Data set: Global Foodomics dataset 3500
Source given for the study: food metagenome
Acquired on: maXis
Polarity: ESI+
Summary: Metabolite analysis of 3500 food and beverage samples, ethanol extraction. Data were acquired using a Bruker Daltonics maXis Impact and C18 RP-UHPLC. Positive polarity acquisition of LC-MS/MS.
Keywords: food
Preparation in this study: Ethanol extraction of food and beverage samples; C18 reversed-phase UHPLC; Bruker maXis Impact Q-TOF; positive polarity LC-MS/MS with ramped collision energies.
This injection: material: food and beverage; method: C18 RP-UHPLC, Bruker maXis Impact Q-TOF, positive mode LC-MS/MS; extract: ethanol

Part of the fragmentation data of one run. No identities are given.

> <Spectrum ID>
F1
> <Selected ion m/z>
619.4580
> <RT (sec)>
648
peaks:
209.1181; 100
237.1478; 131
383.3194; 206
393.9750; 90
411.3525; 195
421.2963; 90
455.9898; 128
475.9959; 145
477.3572; 94
477.9935; 245
540.0091; 653
558.0192; 270
617.5175; 92
619.4582; 999

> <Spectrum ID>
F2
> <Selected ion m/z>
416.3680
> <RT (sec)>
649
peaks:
123.0811; 34
150.0690; 195
151.0766; 999
152.0817; 131
177.0924; 35
191.1080; 184
416.3682; 308

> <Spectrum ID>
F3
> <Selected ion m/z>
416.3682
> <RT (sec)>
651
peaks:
150.0686; 196
151.0764; 999
152.0816; 154
177.0927; 49
191.1081; 194
416.3683; 291

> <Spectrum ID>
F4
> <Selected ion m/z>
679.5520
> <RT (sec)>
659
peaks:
184.0752; 18
339.2535; 35
340.2550; 12
341.3107; 15
395.2830; 35
396.2853; 11
619.4493; 12
620.4604; 8
676.5246; 39
677.4779; 37
677.5308; 44
679.5521; 999

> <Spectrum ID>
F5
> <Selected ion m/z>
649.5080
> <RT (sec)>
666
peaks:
237.1499; 41
239.1606; 32
265.1827; 34
321.2430; 58
411.3509; 50
433.3323; 33
447.3142; 39
449.3268; 53
477.3595; 62
495.2729; 43
503.3734; 62
505.3913; 35
647.4900; 873
649.5065; 999

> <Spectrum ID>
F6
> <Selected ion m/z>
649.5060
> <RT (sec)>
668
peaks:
237.1478; 45
239.1619; 37
265.1805; 45
321.2414; 32
411.3486; 63
421.2934; 28
433.3313; 31
447.3177; 24
449.3212; 60
478.3620; 22
503.3733; 47
505.3900; 46
647.4902; 571
649.5063; 999

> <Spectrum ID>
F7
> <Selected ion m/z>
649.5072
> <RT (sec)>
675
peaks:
183.1759; 41
209.1158; 36
211.1330; 44
237.1495; 29
427.3463; 76
428.3523; 21
439.3821; 78
440.3849; 29
447.3124; 60
449.3284; 171
450.3328; 42
461.3646; 45
647.4915; 390
649.5067; 999

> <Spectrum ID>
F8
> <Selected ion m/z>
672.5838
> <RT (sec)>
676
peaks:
209.1133; 430
211.1332; 350
319.2288; 468
355.2882; 999
391.2428; 396
393.2640; 337
409.3330; 582
435.3459; 354
465.3917; 413
509.4247; 426
529.3863; 371
531.4084; 434
535.4321; 872
536.4441; 502

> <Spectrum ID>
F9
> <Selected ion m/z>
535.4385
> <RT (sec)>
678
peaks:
252.2713; 92
264.2715; 651
265.2759; 78
282.2755; 103
283.2790; 48
520.5233; 47
535.4399; 999

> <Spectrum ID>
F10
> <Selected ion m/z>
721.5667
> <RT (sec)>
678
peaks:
339.2564; 117
340.2627; 15
383.3176; 33
384.3226; 12
521.3793; 38
522.3931; 11
577.4523; 72
578.4561; 26
718.5352; 15
719.5532; 22
721.5661; 999

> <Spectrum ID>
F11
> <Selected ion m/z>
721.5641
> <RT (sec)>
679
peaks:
127.1168; 10
339.2540; 114
340.2584; 20
383.3192; 35
384.3206; 9
521.3842; 50
522.3879; 18
549.4130; 6
555.4589; 7
577.4492; 90
578.4535; 42
718.5317; 7
719.5388; 17
721.5656; 999

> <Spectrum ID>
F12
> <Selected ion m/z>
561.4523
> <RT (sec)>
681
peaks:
282.2806; 72
559.4236; 38
559.4665; 42
559.5263; 65
561.4543; 999

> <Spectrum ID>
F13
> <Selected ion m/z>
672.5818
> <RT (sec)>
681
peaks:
319.2263; 632
355.2895; 999
439.3836; 350
465.3953; 515
487.3834; 340
535.4526; 914
559.4279; 376
587.4642; 358

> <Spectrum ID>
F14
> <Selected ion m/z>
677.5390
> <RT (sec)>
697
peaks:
183.1753; 30
237.1454; 60
239.1603; 49
321.2434; 90
355.2947; 35
439.3814; 37
475.3447; 66
476.3486; 31
477.3635; 65
675.5223; 976
677.5398; 999

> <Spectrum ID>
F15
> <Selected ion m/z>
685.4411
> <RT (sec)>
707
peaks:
685.4411; 999

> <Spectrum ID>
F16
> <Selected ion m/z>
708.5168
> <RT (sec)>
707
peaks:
439.2089; 92
495.2707; 685
496.2747; 213
497.2774; 31
551.3331; 895
552.3356; 328
553.3381; 56
607.3959; 999
608.3991; 420
609.4050; 84
663.4589; 902
664.4628; 448
665.4659; 92

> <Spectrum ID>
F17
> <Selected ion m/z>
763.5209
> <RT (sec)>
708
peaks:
101.0718; 999
102.0745; 61
104.1070; 37
120.9674; 85
164.0104; 290
599.5103; 209
600.5084; 53
621.4925; 235
622.4919; 119
719.4634; 169
720.4702; 55
763.5121; 102

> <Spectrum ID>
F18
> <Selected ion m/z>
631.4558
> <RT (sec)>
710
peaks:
90.9790; 55
404.3275; 31
563.4694; 999
564.4704; 394
565.4758; 133
629.4819; 170

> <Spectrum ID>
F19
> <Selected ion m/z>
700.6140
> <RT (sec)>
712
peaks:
319.2294; 949
320.2268; 188
321.2380; 319
383.3184; 370
467.4111; 238
501.3615; 431
557.4099; 179
558.4218; 245
559.4340; 264
563.4730; 999
564.4721; 306

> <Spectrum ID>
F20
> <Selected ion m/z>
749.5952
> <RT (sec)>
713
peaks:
184.0765; 20
339.2551; 100
340.2549; 30
411.3549; 31
549.4151; 24
577.4443; 61
578.4540; 23
605.4722; 19
678.5189; 16
746.5535; 14
747.5700; 27
749.5966; 999

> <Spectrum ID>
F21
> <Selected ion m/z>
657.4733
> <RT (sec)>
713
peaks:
321.2389; 66
341.3117; 67
409.3373; 39
437.3835; 36
467.4146; 198
468.4185; 52
589.4854; 999
590.4874; 366
591.4929; 81
655.4785; 47

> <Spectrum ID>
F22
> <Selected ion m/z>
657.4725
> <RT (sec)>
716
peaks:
153.0550; 68
321.2481; 71
341.3081; 63
377.2679; 51
437.3674; 36
495.4453; 53
589.4855; 999
590.4891; 372
591.4806; 126
655.4897; 75
655.5741; 39

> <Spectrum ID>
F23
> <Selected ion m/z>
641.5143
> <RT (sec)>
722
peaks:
639.4116; 87
641.5161; 999

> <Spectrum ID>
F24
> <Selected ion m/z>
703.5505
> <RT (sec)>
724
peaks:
265.1806; 35
319.2288; 29
321.2404; 110
322.2477; 39
383.3191; 26
503.3743; 34
559.4376; 90
560.4395; 42
561.4503; 25
641.5092; 52
701.4531; 56
701.5356; 188
703.5522; 999

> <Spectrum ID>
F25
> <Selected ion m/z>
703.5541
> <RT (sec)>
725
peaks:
127.1121; 18
293.2202; 29
321.2447; 164
322.2466; 28
383.3149; 27
384.3127; 25
481.3887; 19
503.3767; 73
504.3786; 21
559.4380; 113
560.4415; 39
641.5173; 32
701.5391; 117
703.5536; 999

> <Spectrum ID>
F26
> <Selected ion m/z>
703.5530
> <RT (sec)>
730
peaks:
127.1115; 27
181.0836; 19
321.2421; 168
322.2449; 39
383.3156; 57
384.3244; 19
503.3736; 60
504.3769; 23
559.4373; 99
560.4383; 33
561.4468; 20
641.5134; 31
701.5386; 141
703.5528; 999

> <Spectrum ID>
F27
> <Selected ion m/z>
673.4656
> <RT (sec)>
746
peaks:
183.1748; 30
355.2850; 80
383.3185; 83
405.3020; 52
406.2946; 31
467.4081; 42
605.4777; 999
606.4807; 418
607.4783; 100

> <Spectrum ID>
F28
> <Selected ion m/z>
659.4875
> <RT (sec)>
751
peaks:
90.9752; 38
460.3751; 46
541.4188; 39
591.4979; 999
592.4987; 388
593.5014; 71
657.3903; 34
657.4347; 53
657.5101; 317

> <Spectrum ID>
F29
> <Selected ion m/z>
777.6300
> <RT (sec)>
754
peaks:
184.0742; 999
185.0789; 68
577.4536; 39
777.6259; 212

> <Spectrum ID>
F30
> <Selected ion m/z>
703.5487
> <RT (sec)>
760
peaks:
183.1761; 23
225.1880; 27
237.1470; 24
265.1795; 147
266.1826; 26
293.2104; 45
311.2220; 25
439.3770; 46
440.3847; 25
461.3631; 24
481.3929; 44
503.3743; 133
504.3722; 38
703.5516; 999

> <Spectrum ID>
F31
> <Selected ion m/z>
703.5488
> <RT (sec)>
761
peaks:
237.1462; 24
265.1782; 158
293.2110; 58
311.2203; 30
439.3791; 71
440.3701; 23
461.3678; 31
475.3417; 32
481.3916; 28
503.3718; 91
504.3881; 26
523.4698; 28
531.4023; 28
703.5512; 999
